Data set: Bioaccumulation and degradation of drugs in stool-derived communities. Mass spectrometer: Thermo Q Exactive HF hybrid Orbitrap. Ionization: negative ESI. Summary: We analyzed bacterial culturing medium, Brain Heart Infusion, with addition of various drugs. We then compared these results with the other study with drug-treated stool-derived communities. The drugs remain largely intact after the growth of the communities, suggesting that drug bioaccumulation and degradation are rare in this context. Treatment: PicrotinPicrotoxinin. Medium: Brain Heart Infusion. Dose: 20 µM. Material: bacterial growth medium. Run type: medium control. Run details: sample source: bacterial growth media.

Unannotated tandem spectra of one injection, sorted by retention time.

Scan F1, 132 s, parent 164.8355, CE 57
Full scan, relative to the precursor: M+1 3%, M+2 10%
57.9860|0.01
164.8356|1.00

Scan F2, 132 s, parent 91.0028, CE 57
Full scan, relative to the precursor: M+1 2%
60.5419|1.00

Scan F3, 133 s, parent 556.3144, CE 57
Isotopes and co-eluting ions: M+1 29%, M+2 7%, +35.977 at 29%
104.9352|0.10
160.0992|0.11
264.8599|0.09
556.3134|1.00

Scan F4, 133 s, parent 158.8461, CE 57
63.0937|0.01
158.8462|1.00

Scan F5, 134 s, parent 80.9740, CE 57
50.0039|0.92
51.0685|0.95
58.0080|0.86
75.9547|1.00
77.0439|0.92

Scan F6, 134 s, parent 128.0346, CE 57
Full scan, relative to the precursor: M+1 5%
107.2010|0.03
128.0345|1.00

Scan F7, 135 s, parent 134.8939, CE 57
99.9249|0.21
134.8940|1.00

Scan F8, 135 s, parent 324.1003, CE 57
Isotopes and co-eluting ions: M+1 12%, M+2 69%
77.8908|0.37
148.1083|0.36
169.0947|0.34
288.1238|1.00

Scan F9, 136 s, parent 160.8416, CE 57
50.0129|0.01
160.8416|1.00

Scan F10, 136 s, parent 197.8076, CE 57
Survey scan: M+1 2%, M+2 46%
160.8416|0.39
162.8386|1.00
197.8077|0.57

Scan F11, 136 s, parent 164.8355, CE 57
79.8736|0.01
81.9223|0.01
164.8357|1.00

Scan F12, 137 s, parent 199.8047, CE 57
93.8629|0.40
162.8383|0.44
164.8351|0.54
199.8043|1.00

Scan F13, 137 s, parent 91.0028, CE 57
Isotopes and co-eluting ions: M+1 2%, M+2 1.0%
50.3267|1.00
56.3872|0.97

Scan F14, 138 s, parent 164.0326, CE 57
72.0082|0.32
91.0542|0.03
147.0445|1.00

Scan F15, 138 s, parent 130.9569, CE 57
68.7705|0.86
88.6884|0.84
108.7324|1.00
122.2373|0.78

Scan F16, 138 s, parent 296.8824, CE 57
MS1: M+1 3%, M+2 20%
50.3179|0.04
55.1099|0.04
55.4364|0.04
59.9230|0.04
128.9588|1.00
158.3190|0.06
167.9401|0.05
201.6943|0.05

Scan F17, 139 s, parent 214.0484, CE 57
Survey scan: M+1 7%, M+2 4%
113.0347|0.03
125.0349|0.03
130.0590|0.02
130.0866|1.00
184.0721|0.09

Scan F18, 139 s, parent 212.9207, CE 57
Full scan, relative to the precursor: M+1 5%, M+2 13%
66.5759|0.13
70.1970|0.15
71.3538|0.14
83.1142|0.14
85.7582|0.13
90.2259|0.15
128.8638|0.13
128.9588|1.00

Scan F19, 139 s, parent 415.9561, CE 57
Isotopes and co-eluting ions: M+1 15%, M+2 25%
50.3584|0.51
59.5506|0.49
67.0761|0.63
71.5536|0.62
164.0701|1.00
167.2958|0.53
192.3346|0.55
204.6270|0.59

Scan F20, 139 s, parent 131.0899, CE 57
51.7400|0.04
85.1161|0.04
96.2130|0.05
131.0902|1.00

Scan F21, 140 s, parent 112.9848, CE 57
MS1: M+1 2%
68.9948|1.00
75.8173|0.02
104.9381|0.02
112.9846|0.03

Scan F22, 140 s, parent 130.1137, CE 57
50.9243|0.61
70.8823|0.63
120.1626|0.71
130.1107|1.00

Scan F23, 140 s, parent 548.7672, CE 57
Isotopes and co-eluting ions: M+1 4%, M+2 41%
52.3651|0.70
78.3305|0.84
110.8045|1.00
115.6740|0.90
206.7580|0.92
237.9825|0.83

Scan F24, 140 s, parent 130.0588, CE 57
64.0318|0.71
130.0575|1.00

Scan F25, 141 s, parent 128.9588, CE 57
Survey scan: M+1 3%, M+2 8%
60.5294|0.90
73.5613|0.78
73.8167|0.71
77.5545|0.82
77.9541|0.87
94.8782|1.00
120.4794|0.89

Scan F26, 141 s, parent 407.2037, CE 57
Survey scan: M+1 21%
53.9918|0.12
183.1481|0.12
227.1401|1.00
295.1259|0.14

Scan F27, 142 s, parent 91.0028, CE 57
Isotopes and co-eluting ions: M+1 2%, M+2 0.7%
58.7626|1.00

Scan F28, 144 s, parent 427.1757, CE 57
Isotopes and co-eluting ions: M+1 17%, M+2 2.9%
59.3543|0.76
213.6071|0.60
247.1097|1.00

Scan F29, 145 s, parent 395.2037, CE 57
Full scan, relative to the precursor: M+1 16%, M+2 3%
70.8967|0.24
127.0987|0.18
215.1406|1.00
220.7744|0.23

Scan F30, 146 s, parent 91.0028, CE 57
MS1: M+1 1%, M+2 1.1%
51.4837|0.96
87.2767|1.00

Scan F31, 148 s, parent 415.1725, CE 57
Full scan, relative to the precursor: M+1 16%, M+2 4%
126.9393|0.40
162.1276|0.49
235.1077|1.00
343.2172|0.42

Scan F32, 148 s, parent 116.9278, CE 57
73.0287|0.11
99.9250|0.84
116.9278|1.00

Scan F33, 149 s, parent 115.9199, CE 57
74.9589|0.03
99.9250|0.88
115.9199|1.00

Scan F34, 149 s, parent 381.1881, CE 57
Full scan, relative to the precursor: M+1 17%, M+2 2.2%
51.9208|0.09
157.1341|0.16
169.7943|0.10
201.1240|1.00

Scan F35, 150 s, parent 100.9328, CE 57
59.9245|0.14
71.0931|0.14
100.9326|1.00

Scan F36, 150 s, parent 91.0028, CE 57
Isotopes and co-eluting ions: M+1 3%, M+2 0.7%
63.4626|1.00
65.3979|0.88
66.4008|0.82

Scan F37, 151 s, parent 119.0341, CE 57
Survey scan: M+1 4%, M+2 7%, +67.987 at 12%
71.0126|0.38
73.0282|0.45
119.0340|1.00

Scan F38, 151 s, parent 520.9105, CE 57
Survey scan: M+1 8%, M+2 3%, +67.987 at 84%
65.3353|0.21
72.3790|0.31
93.6048|0.27
106.3278|0.23
108.4486|0.21
112.9847|1.00
210.6191|0.20
227.5785|0.22
247.3074|0.20

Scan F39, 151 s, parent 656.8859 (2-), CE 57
95.2183|0.27
100.7794|0.25
112.9848|1.00
115.0239|0.30
118.2310|0.29
119.3660|0.31
162.5811|0.35
419.8210|0.30
494.0532|0.37
710.7647|0.36
770.3334|0.32
828.3283|0.35
875.3380|0.38

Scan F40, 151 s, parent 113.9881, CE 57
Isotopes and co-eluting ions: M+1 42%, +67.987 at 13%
63.0708|0.62
68.8900|0.64
97.9302|1.00

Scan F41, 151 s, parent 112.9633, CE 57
58.1078|0.75
100.7622|1.00

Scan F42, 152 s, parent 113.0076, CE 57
58.5157|0.67
64.4668|0.84
68.9942|1.00
82.3438|0.92
94.9359|0.83
97.2453|0.81

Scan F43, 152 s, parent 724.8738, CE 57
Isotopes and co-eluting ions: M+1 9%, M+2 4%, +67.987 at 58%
77.8905|0.47
112.9845|1.00
397.3836|0.51
447.3043|0.51

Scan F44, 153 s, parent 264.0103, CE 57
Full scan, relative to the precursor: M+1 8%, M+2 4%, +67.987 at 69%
104.9431|0.06
128.0345|1.00
158.0578|0.05
196.0226|0.47

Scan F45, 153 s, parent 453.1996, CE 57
108.9486|0.04
112.9847|1.00
151.0669|0.04
152.9079|0.03
180.9728|0.24
248.9610|0.37
289.1838|0.03
316.9485|0.05
453.1985|0.15

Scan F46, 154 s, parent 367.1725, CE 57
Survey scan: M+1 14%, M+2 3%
54.9233|0.07
143.1181|0.17
187.1082|1.00
345.1887|0.08

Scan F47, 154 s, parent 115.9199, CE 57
59.0233|0.02
99.9250|0.67
104.9417|0.02
115.9199|1.00

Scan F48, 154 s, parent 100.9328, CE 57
55.0180|0.16
80.4480|0.13
86.3186|0.13
100.9328|1.00

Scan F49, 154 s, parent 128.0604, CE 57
80.0688|0.42
82.0289|0.77
128.0634|1.00

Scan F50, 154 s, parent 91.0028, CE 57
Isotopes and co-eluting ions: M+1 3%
54.2500|0.95
61.1619|0.96
70.5694|0.87
74.3055|1.00
80.3785|0.92

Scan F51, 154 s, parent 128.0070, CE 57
82.0285|1.00
102.9508|0.87
114.8612|0.83

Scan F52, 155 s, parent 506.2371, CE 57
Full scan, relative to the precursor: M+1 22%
51.7145|0.42
61.3736|0.48
142.2888|0.41
363.0154|0.41
506.2421|1.00

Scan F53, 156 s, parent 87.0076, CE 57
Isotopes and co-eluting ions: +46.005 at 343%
52.8233|0.35
55.3550|0.42
81.5311|0.35
87.0080|1.00

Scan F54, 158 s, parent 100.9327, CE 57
70.1010|0.33
72.9253|0.31
76.0101|0.27
100.9327|1.00

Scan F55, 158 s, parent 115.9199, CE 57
54.7145|0.04
55.1078|0.04
78.1429|0.04
80.7018|0.03
99.9250|0.65
115.9199|1.00

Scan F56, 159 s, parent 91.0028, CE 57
57.0029|0.89
73.5268|0.80
74.1674|0.98
77.0090|1.00

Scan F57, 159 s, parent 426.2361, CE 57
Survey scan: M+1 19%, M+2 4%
113.0711|0.15
127.0504|0.12
180.1135|0.25
242.1129|0.09
303.0858|0.07
426.2361|1.00

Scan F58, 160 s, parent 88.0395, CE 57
88.0396|1.00

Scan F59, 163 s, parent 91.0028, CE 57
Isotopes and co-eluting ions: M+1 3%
59.7282|0.97
62.5304|0.99
76.6859|1.00

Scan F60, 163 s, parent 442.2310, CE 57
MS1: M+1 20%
76.9013|0.10
113.0709|0.16
127.0503|0.09
180.1132|0.30
442.2303|1.00
